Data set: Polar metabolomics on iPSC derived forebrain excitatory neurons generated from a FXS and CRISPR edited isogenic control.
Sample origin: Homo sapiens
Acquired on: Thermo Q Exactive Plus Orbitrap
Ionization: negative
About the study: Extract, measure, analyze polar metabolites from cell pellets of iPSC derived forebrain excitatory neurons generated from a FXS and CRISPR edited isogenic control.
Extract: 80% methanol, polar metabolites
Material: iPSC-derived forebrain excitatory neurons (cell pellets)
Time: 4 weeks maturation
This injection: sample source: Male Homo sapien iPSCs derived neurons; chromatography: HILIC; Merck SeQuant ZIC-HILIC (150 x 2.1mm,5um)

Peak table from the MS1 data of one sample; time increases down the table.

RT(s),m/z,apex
179,190.061,9.2e4
179,186.041,8.3e4
179,92.013,7.7e4
179,93.019,6.1e4
179,201.041,5.5e4
179,84.044,5.4e4
179,280.096,5.4e4
179,221.068,4.3e4
179,223.083,3.5e4
179,237.934,3.4e4
179,235.083,3.3e4
180,115.003,1.1e5
180,143.070,9.9e4
180,165.018,7.7e4
180,162.959,5.9e4
180,145.059,4.8e4
180,141.091,4.6e4
180,78.958,4.1e4
180,240.143,3.4e4
182,194.104,2.7e5
182,108.032,1.2e5
182,199.081,6.9e4
182,186.067,6.5e4
182,132.048,5.6e4
182,120.032,4.9e4
182,139.006,4.9e4
182,147.075,4.7e4
182,229.092,4.6e4
182,185.154,3.9e4
182,242.116,3.2e4
183,117.020,2.3e5
183,115.014,1.1e5
183,106.044,8.3e4
183,208.062,6.1e4
183,158.081,4.9e4
183,72.008,4.7e4
183,460.062,4.7e4
183,228.100,3.5e4
185,97.065,1.3e5
186,420.070,1.4e5
